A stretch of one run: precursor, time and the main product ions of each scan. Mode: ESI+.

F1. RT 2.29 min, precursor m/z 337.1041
M/Z|RA
165.032|434
218.874|427
250.203|485
253.972|268
259.934|333
291.098|376
309.128|268
314.140|268
318.272|268
333.916|138
335.218|72
335.330|188
337.103|999

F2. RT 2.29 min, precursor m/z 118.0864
M/Z|RA
99.087|162
118.086|999

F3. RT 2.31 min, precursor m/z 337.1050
M/Z|RA
101.057|124
151.096|155
184.120|166
198.922|47
229.991|144
240.889|127
249.107|132
301.093|113
303.225|116
314.139|69
317.053|116
319.021|116
321.290|105
334.152|102
335.152|108
337.106|999

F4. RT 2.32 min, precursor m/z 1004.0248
M/Z|RA
157.082|253
292.919|156
404.950|185
414.807|207
416.099|249
436.788|169
475.749|287
491.910|236
583.791|89
651.369|25
712.811|194
759.160|143
765.467|114
766.028|156
775.875|173
784.844|135
819.884|181
871.757|63
872.796|135
901.125|131
923.009|101
938.553|55
943.984|999
944.171|202
944.984|97
946.708|72
984.045|114

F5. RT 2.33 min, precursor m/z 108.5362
M/Z|RA
89.503|529
98.510|999

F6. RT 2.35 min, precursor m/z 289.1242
M/Z|RA
161.064|380
179.073|470
201.978|447
243.115|373
261.050|410
271.197|425
279.035|171
289.126|999

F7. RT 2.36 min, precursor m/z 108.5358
M/Z|RA
77.999|734
86.005|771
86.090|316
87.003|999
87.052|114
90.946|619
96.008|847
98.011|784

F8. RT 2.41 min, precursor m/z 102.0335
M/Z|RA
79.016|671
81.014|354
88.022|999
97.027|344

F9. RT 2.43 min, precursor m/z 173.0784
M/Z|RA
95.011|85
114.059|95
116.053|280
131.027|349
132.003|999
144.104|317
144.962|338
149.943|354
150.012|386
154.964|169
155.110|248
167.966|95
173.080|565

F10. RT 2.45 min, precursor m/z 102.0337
M/Z|RA
79.019|55
84.960|210
88.023|999
97.027|383

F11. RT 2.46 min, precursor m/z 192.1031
M/Z|RA
92.901|595
133.079|449
134.071|191
136.961|629
148.997|404
164.993|662
167.974|999
168.939|651
168.976|673
170.978|471

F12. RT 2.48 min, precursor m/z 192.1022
M/Z|RA
85.991|265
108.935|294
126.058|68
136.950|444
139.979|222
143.968|232
144.962|251
154.942|217
155.976|299
163.114|188
167.951|150
167.980|497
168.964|212
188.003|198
192.103|999

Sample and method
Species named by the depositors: Homo sapiens
Mass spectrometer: maXis
Study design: Personal beauty products brought in by volunteers were analysed by LC-MS/MS to catalogue ingredients that later appear on skin. The products were sampled before the study (T0) and when volunteers returned to their normal routine (weeks 7-9). Each run is one product from one volunteer.
Material: personal beauty product
Method: UPLC-Q-TOF maXis positive mode
Data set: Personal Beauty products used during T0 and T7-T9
